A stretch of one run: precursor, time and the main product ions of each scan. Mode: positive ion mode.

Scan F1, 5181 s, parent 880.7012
146.9796 24
184.0706 100
675.6545 15
697.6349 8
821.6259 27

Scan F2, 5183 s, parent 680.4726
584.3680 11
595.1603 29
620.3950 32
621.2381 15
622.1453 23
624.5121 54
659.2081 12
662.4993 100
663.5284 88
670.9908 17

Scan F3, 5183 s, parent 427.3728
101.0585 57
111.0426 100
129.0529 51
139.1094 5
147.0634 6
185.1147 6
295.1481 6
300.9496 5
312.9199 9
353.1853 5

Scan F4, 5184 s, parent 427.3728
128.9757 15
185.0655 5
269.1752 100
287.1894 26
315.2267 8
367.0607 14
385.2080 4
409.3387 14
410.1904 5

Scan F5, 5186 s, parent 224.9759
179.1832 44
182.1279 26
183.2216 19
197.1894 8
207.1227 100

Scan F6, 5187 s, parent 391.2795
71.0578 8
113.0896 25
148.9972 78
166.9655 24
261.0096 19
279.0944 100
373.2273 11
374.1097 5

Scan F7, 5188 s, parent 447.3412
85.1112 7
141.0602 55
149.0099 6
289.0539 100
307.2445 32
387.0276 11
389.1386 12
429.3311 18

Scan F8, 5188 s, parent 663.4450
439.1970 12
495.2588 100
551.3200 67
607.3818 17

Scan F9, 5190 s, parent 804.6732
184.0245 100
485.3755 5
591.2677 12
621.6550 5
663.3728 11
745.5964 23
747.6808 6
774.5605 5
786.5769 11
787.7202 10

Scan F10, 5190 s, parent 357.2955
109.0995 13
115.0374 100
116.9664 16
207.9726 17
224.9751 17
256.9454 12
272.9110 18
287.0027 40
315.1677 10
332.9297 10

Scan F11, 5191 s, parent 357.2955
115.1076 30
132.9867 15
245.1961 100
297.1111 27
310.9690 14
313.0800 11
315.0772 13
321.1781 11
339.2019 65
340.1141 23

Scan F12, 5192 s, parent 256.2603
152.1229 5
182.1352 16
196.0986 35
197.1871 6
198.2384 10
198.9812 9
214.1420 14
228.2856 15
238.1768 100
239.0869 62

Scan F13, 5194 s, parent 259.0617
157.0167 34
159.1428 22
175.2134 18
199.1744 25
213.1375 17
215.1585 15
217.0862 40
240.2832 27
241.1782 100
242.1255 83

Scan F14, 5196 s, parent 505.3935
417.2860 14
433.4558 9
444.7122 12
445.3758 25
446.0992 13
447.2938 29
487.3833 100
488.3482 64
496.9358 28
497.5711 9

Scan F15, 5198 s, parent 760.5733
183.9766 100
504.3939 5
505.2852 5
547.4041 11
700.4866 9
702.8628 7
742.6053 11
743.6049 13

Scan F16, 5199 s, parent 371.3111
101.0584 25
104.9909 22
111.0426 71
116.9663 17
129.0528 65
133.0842 20
195.0329 100
268.2596 16
285.0054 39
355.0644 35

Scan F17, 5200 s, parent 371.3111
111.0496 5
128.9947 22
147.0636 23
241.0905 34
259.1774 100
311.2200 10
328.7805 6
353.3010 24
354.9947 75
362.3121 4

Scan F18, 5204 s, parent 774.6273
184.0156 100
731.6440 16
756.7002 7

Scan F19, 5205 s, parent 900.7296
184.0545 86
601.5840 45
603.5557 20
621.6252 17
815.7311 21
841.6958 100
842.9601 15
881.8219 16
882.9724 51
883.8131 70

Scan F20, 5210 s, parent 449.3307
137.9993 33
179.0242 53
207.9632 29
222.9731 19
223.9939 23
224.9757 100
266.0026 24
266.9825 93
304.9411 56
391.2225 24

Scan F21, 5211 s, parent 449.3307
142.1368 10
361.3118 11
364.3817 11
389.2509 37
391.0879 40
404.8729 9
430.6790 14
431.4616 100
432.3210 25
440.7374 13

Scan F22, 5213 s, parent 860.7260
184.1167 100
185.0719 19
186.1583 11
773.7443 11
800.7816 18
801.7672 14
802.4128 12
803.1394 21
842.6090 29
843.5726 21

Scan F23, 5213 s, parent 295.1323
95.0844 57
109.0997 51
137.9984 100
161.9977 37
193.0284 35
207.9708 44
222.9731 36
224.9759 47
277.1896 40
277.2250 37

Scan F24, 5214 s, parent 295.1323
123.0603 8
137.1183 7
179.0690 15
193.0622 8
207.1753 9
235.1846 13
237.0619 29
253.1460 12
277.2173 100
278.1526 10

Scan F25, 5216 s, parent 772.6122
183.9836 100
516.5266 9
520.5564 8
711.5129 7
712.7654 28
713.6217 33
729.6544 23
742.6904 9
754.4204 10
755.3949 25

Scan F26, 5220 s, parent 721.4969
183.9691 100
185.0481 8
579.3132 8
595.3966 9
635.7379 5
661.3124 25
662.1859 7
679.0309 5
703.3436 34
704.3591 5

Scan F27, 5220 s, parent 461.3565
95.0845 10
137.9985 24
149.0212 30
161.9981 7
179.0238 12
222.9731 100
223.9749 35
224.9755 23
403.2253 6
461.3535 9

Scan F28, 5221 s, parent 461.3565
141.1781 23
255.1780 15
289.1841 26
303.1996 18
307.2933 13
401.2384 100
402.2335 18
403.2478 62
443.2596 76
444.3379 41

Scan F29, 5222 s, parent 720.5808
184.0210 100
660.7317 10
662.2738 4
702.5457 21
703.5924 8

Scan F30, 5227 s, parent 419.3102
95.9200 5
109.1001 7
117.0685 6
135.0787 26
149.0210 100
224.9720 5
275.9665 11
318.9636 8
360.8341 37
377.0486 5

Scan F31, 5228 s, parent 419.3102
127.0874 51
148.9945 11
275.1276 100
293.2293 38
359.1101 21
360.1483 7
361.1378 12
363.2387 5
401.2893 40
402.3219 18

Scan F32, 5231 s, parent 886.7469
184.0597 100
185.0042 14
504.4394 11
643.5354 9
799.7181 12
826.6709 31
844.0348 16
868.4218 39
869.5891 11
877.6823 9

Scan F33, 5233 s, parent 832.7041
183.9598 100
355.0817 5
773.3882 7
814.8796 5

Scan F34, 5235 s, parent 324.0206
264.0357 100
264.9767 52
305.2967 9
306.1643 22
307.3282 6

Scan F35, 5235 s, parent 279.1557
95.0846 29
109.0999 21
149.0214 100
201.0443 23
207.9687 29
218.9054 30
219.0363 61
222.9727 30
236.9996 26
261.2157 24

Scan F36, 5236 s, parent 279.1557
149.0664 25
166.9661 17
205.1059 62
218.9998 60
220.1358 15
221.0417 18
236.9320 21
251.1488 21
261.1735 100
262.1361 17

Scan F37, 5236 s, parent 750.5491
184.0705 100
185.0741 20
186.0746 5
316.8990 5
398.9899 6
399.9922 4
400.9908 10

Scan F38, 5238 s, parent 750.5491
184.0989 100
185.1060 17
364.2675 39
390.2428 49
665.1887 27
690.1650 40
692.1428 38
692.9236 36
732.5477 59
733.5975 28

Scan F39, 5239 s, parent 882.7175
184.0078 25
599.7249 8
625.9174 6
797.7031 10
822.7109 23
823.7489 100
824.7604 4
864.1565 6
864.8428 9
865.6337 6

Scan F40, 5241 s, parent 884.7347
183.9862 100
600.5308 5
616.5518 6
628.4553 5
824.5763 12
825.7115 7
826.8706 10
866.9457 12
867.6234 4

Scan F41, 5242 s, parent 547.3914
305.0916 100
323.1155 23
417.1234 9
435.2022 62
487.1676 15
489.2785 9
529.4007 25
530.3769 47
538.5795 6

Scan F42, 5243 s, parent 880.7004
146.9797 23
184.0707 100
675.6553 16
697.6356 8
821.6267 27

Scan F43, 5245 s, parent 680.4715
309.0710 9
584.4631 14
594.9583 24
619.8450 11
620.4716 22
622.2100 37
624.2649 36
661.5367 15
662.4888 100
663.4429 64

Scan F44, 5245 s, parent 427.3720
95.0841 6
101.0584 72
111.0426 100
121.0996 7
129.0529 51
185.1147 7
203.1260 5
300.9497 6
312.9173 13
353.1869 9

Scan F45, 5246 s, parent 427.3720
111.0395 5
128.9542 17
185.0524 7
269.1357 100
287.1616 25
315.1943 10
367.0404 12
409.2757 16
410.2774 7

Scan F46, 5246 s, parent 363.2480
149.0210 48
220.9441 39
242.9413 81
251.0429 19
262.9905 53
264.9962 14
266.9984 61
302.9743 13
305.0372 100
307.1036 17

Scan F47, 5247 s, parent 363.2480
99.1131 32
149.0342 20
195.1126 11
247.0398 100
265.1615 19
302.9393 42
303.9980 7
305.1705 32
345.2133 51
346.0984 9

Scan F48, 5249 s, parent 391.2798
113.0305 28
148.9348 74
166.9998 25
261.0020 25
279.0998 100
331.0589 4
333.1003 5
373.1798 14

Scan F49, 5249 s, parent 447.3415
85.1219 6
99.1066 9
141.1073 57
148.9184 4
289.0804 100
307.2432 30
387.3234 6
389.1695 5
429.2521 14
430.1664 7

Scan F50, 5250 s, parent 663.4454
439.1969 14
495.2590 100
551.3202 69
607.3820 19

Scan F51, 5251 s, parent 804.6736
184.0161 100
350.2821 5
560.6154 5
591.4753 16
727.0267 5
743.6693 5
744.6190 13
745.6624 23
786.7329 11
787.5979 14

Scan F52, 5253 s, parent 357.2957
115.0686 33
133.0598 21
245.1747 87
269.1158 17
297.0446 42
315.1457 17
321.2070 18
339.2031 100
340.1689 25
357.2981 45

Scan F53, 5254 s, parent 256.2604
182.1335 12
196.1553 54
198.1146 15
213.1131 8
213.9586 31
220.2579 21
221.1928 10
224.2654 8
238.2818 100
239.2095 66

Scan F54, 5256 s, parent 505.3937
221.1298 5
428.5251 12
445.2420 19
446.2698 13
447.3284 21
461.3896 8
469.3946 11
487.3914 100
488.2965 44
496.6653 15

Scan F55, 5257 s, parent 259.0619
175.1055 30
198.1760 34
199.0705 73
203.1855 21
213.1201 23
217.0331 100
230.2794 20
231.1709 33
241.2367 93
242.1723 72

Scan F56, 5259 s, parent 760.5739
184.0171 100
504.1188 4
505.2811 5
547.4259 10
700.3480 5
702.2773 7
703.1576 4
742.1545 6
742.8146 6
743.4595 10

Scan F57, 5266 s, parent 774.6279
184.0264 100
433.2238 5
528.1002 5
677.5177 4
731.3887 11
732.3685 5
756.5084 13

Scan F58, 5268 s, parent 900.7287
184.0049 100
601.5916 36
603.6853 14
621.6218 15
840.4900 15
841.7528 65
842.6909 17
882.3687 35
883.1418 12
883.7974 68

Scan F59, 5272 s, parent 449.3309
290.1549 27
291.2165 19
343.0147 15
388.9656 89
391.0833 78
406.1908 16
420.3611 19
431.2689 100
432.3701 31
433.1757 16

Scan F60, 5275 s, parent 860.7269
184.1344 100
185.0486 34
677.4156 11
773.8816 9
807.1638 12
816.4573 15
823.0464 9
824.4124 11
842.6069 51
843.6833 44

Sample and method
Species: Homo sapiens
MS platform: LTQ Orbitrap Velos
This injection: strain: Calu-3; method: lipidomics LC-MS/MS, positive mode, C18 column, LTQ Orbitrap Velos; time: 7 h; extract: MPLEx chloroform/methanol, organic phase (lipids); material: cultured lung cells, lipid extract; treatment: pandemic H1N1 influenza virus (Cal04)
Data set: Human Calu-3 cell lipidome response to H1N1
